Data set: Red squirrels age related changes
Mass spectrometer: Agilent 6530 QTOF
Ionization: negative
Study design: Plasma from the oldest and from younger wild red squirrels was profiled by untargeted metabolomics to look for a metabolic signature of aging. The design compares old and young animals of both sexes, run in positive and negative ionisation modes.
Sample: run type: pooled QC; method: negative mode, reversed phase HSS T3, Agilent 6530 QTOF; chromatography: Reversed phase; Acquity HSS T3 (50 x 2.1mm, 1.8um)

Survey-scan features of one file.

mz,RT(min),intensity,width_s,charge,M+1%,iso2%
255.822,4.12,5.6e3,13,-,-,-
137.023,4.14,2.3e3,6,-,-,-
190.054,4.18,7.6e3,7,-,-,-
186.055,4.19,2.4e3,5,-,-,-
245.129,4.19,1.9e3,6,-,-,-
179.043,4.27,2.4e3,10,-,-,-
247.028,4.28,6.2e3,11,-,-,-
260.992,4.28,3.9e3,17,1,13,-
131.071,4.28,1.5e3,6,-,-,-
259.995,4.31,6.6e3,17,-,-,-
242.943,4.32,1.3e3,14,-,-,-
222.077,4.33,5.6e3,5,1,15,-
327.021,4.34,2.2e3,3,-,-,-
305.040,4.34,2.2e3,4,-,-,-
337.054,4.35,4.6e3,9,1,16,-
175.021,4.35,1.3e3,6,-,-,-
158.082,4.38,4.3e3,7,-,-,-
179.041,4.40,2.3e3,4,-,-,-
164.930,4.41,1.5e3,25,-,-,-
187.060,4.42,2.5e3,7,-,-,-
127.040,4.45,1.5e3,6,-,-,-
189.010,4.47,1.7e3,11,-,-,-
145.043,4.48,1.9e3,5,-,-,-
265.031,4.48,1.6e3,8,-,-,-
187.014,4.49,4.1e3,10,-,-,-
131.061,4.49,1.5e3,10,-,-,-
281.100,4.50,2.3e3,8,-,-,-
207.836,4.57,2.1e3,45,-,-,-
153.019,4.58,3.0e3,19,-,-,-
205.839,4.58,2.5e3,45,-,-,-
164.928,4.59,1.4e3,8,-,-,-
300.018,4.67,3.1e3,17,-,-,-
259.129,4.70,4.6e3,6,1,13,-
180.973,4.71,1.5e3,36,-,-,-
131.071,4.72,5.4e3,5,1,9,-
163.040,4.72,1.5e3,15,-,-,-
310.983,4.74,1.4e3,10,-,-,-
219.123,4.75,1.7e3,8,-,-,-
164.929,4.76,1.4e3,13,-,-,-
138.056,4.77,2.5e3,6,-,-,-
182.046,4.77,2.1e3,5,-,-,-
102.956,4.79,1.3e3,22,-,-,-
249.089,4.80,2.1e3,7,-,-,-
401.108,4.83,3.5e3,4,1,21,-
151.040,4.84,1.2e3,6,-,-,-
258.997,4.84,5.1e3,2,1,12,-
187.014,4.84,3.2e3,12,-,-,-
158.082,4.85,1.4e3,5,-,-,-
254.928,4.85,1.3e3,5,-,-,-
197.043,4.86,8.5e3,12,-,-,-
281.101,4.86,2.3e3,10,-,-,-
313.092,4.87,3.2e3,6,-,-,-
281.098,4.87,2.8e3,5,-,-,-
291.894,4.87,2.0e3,8,-,-,-
164.836,4.88,2.8e3,13,-,-,-
245.010,4.89,5.9e3,6,-,-,-
247.038,4.89,2.3e3,4,-,-,-
398.084,4.89,1.2e3,8,1,26,-
308.113,4.90,4.3e3,7,1,24,-
398.904,4.90,2.3e3,7,-,-,-
255.822,4.91,6.2e3,9,-,-,-
179.174,4.91,2.0e3,4,-,-,-
437.049,4.91,1.9e3,6,-,-,-
131.061,4.91,1.9e3,10,-,-,-
197.808,4.92,6.5e3,4,-,-,-
195.810,4.92,6.0e3,5,-,-,-
257.819,4.92,5.3e3,9,-,-,-
342.887,4.92,4.1e3,6,-,-,-
557.262,4.92,3.8e3,4,1,30,-
199.804,4.92,3.1e3,5,-,-,-
400.901,4.92,1.6e3,7,1,23,-
441.063,4.92,1.3e3,5,-,-,-
134.061,4.93,7.3e3,6,1,13,-
580.132,4.93,2.2e3,4,1,30,-
447.077,4.93,1.7e3,5,-,-,-
531.136,4.93,1.6e3,5,-,-,-
289.897,4.94,2.2e3,9,-,-,-
314.025,4.94,1.6e3,8,-,-,-
189.075,4.94,1.3e3,9,-,-,-
481.974,4.94,1.3e3,5,-,-,-
308.009,4.94,2.4e3,7,-,-,-
259.817,4.94,2.2e3,8,-,-,-
305.921,4.94,1.6e3,7,-,-,-
303.923,4.95,2.3e3,9,-,-,-
165.022,4.96,1.2e3,7,-,-,-
162.838,4.97,8.4e3,14,-,-,-
529.110,4.97,1.3e3,5,-,-,-
175.062,5.00,3.9e3,8,-,-,-
287.023,5.02,2.0e3,8,-,-,-
369.083,5.03,2.3e3,4,-,-,-
323.135,5.03,1.3e3,4,-,-,-
343.103,5.05,2.2e3,8,-,-,-
151.039,5.07,3.5e3,5,-,-,-
121.029,5.07,3.2e3,5,-,-,-
293.114,5.16,5.6e3,6,1,18,-
355.067,5.18,4.4e3,9,1,20,-
107.050,5.34,1.5e3,6,-,-,-
261.103,5.35,2.8e3,3,1,16,66
259.109,5.35,2.4e3,5,1,24,-
555.243,5.37,1.4e3,5,-,-,-
151.040,5.38,2.9e3,5,-,-,-
555.248,5.38,1.3e3,5,-,-,-
175.098,5.40,2.7e3,6,-,-,-
226.936,5.45,1.3e3,5,-,-,-
194.996,5.46,5.6e3,6,1,10,-
297.064,5.46,4.3e3,5,1,22,11
266.995,5.46,2.7e3,5,-,-,-
261.904,5.46,2.5e3,4,-,-,-
264.908,5.46,1.9e3,5,-,-,-
201.076,5.46,1.7e3,4,-,-,-
131.071,5.47,3.2e3,4,-,-,-
261.902,5.47,2.0e3,7,-,-,-
197.001,5.47,1.9e3,5,-,-,-
263.901,5.47,1.4e3,7,-,-,-
262.909,5.48,3.0e3,7,-,-,-
203.092,5.52,2.6e3,5,-,-,-
163.040,5.52,2.1e3,13,-,-,-
242.942,5.55,1.4e3,12,-,-,-
187.007,5.57,3.0e3,7,-,-,-
341.088,5.64,7.0e3,6,1,14,-
431.156,5.65,4.4e3,5,1,21,-
59.015,5.65,3.8e3,4,-,-,-
159.065,5.65,1.7e3,5,-,-,-
199.059,5.66,6.1e3,5,-,-,-
467.133,5.66,5.2e3,5,1,20,38
189.030,5.66,2.6e3,4,-,-,-
477.161,5.66,2.2e3,5,1,34,-
159.067,5.66,1.4e3,5,-,-,-
336.073,5.73,1.6e3,7,-,-,-
228.043,5.75,3.2e3,5,-,-,-
260.054,5.76,6.7e3,5,1,17,-
250.026,5.76,2.9e3,4,-,-,-
255.822,5.76,2.6e3,58,-,-,-
385.140,5.76,1.5e3,5,1,24,-
367.065,5.76,1.4e3,6,-,-,-
257.819,5.77,2.5e3,172,-,-,-
74.025,5.77,2.3e3,5,-,-,-
160.842,5.79,7.7e3,15,-,-,-
164.836,5.79,2.3e3,16,-,-,-
162.839,5.79,6.4e3,20,-,-,-
151.039,5.79,2.6e3,5,1,14,-
213.982,5.79,1.5e3,8,-,-,-
265.075,5.83,2.9e3,13,-,-,-
181.048,5.88,1.7e3,6,-,-,-
233.007,5.89,4.0e3,9,-,-,-
290.892,5.89,1.7e3,7,-,-,-
121.029,5.89,4.2e3,6,1,10,-
222.977,5.89,2.2e3,5,-,-,-
188.092,5.94,2.4e3,6,-,-,-
279.053,5.94,1.4e3,9,-,-,-
189.112,5.98,1.7e3,7,-,-,-
178.977,6.02,2.2e3,69,-,-,-
242.944,6.06,1.3e3,23,-,-,-
170.082,6.09,1.5e3,6,-,-,-
510.156,6.20,4.5e3,7,1,30,12
230.996,6.26,1.5e3,12,-,-,-
199.057,6.31,1.4e3,6,-,-,-
265.075,6.34,1.6e3,6,-,-,-
180.973,6.36,2.0e3,187,-,-,-
201.023,6.39,3.8e3,12,1,13,-
299.077,6.41,4.4e3,7,-,-,-
135.045,6.41,2.1e3,5,-,-,-
231.077,6.44,7.3e3,5,1,16,-
397.106,6.49,2.0e3,5,1,28,40
158.116,6.49,1.4e3,5,-,-,-
429.118,6.49,1.5e3,5,-,-,-
203.091,6.52,1.7e3,5,-,-,-
185.082,6.54,1.4e3,4,-,-,-
199.059,6.56,2.0e3,6,-,-,-
189.029,6.57,1.6e3,5,-,-,-
317.076,6.60,1.9e3,5,-,-,-
190.051,6.60,1.8e3,4,-,-,-
369.081,6.60,1.2e3,6,-,-,-
233.043,6.65,7.1e3,5,1,14,-
223.014,6.65,4.0e3,5,1,19,42
59.015,6.65,2.9e3,5,-,-,-
353.100,6.67,2.0e3,5,-,-,-
241.075,6.72,1.6e3,12,-,-,-
283.133,6.74,3.3e3,4,1,24,-
381.111,6.74,2.9e3,4,-,-,-
403.093,6.74,1.3e3,5,-,-,-
413.122,6.75,2.9e3,5,1,27,-
241.116,6.80,2.0e3,6,-,-,-
283.083,6.83,8.0e3,6,1,16,-
273.092,6.84,2.0e3,5,-,-,-
131.071,6.86,1.8e3,6,-,-,-
192.066,6.89,3.3e3,5,1,18,-
242.944,6.94,1.6e3,49,-,-,-
172.097,6.98,5.7e3,5,1,11,-
207.837,7.03,2.3e3,147,-,-,-
163.040,7.04,6.3e3,5,1,13,-
207.008,7.07,1.5e3,11,-,-,-
182.081,7.09,2.1e3,5,-,-,-
207.013,7.09,1.5e3,4,-,-,-
164.928,7.13,1.8e3,189,-,-,-
413.173,7.16,1.4e3,4,-,-,-
423.203,7.17,1.2e3,5,-,-,-
143.071,7.20,1.9e3,9,-,-,-
206.082,7.21,3.4e3,5,-,-,-
223.015,7.22,1.6e3,6,-,-,-
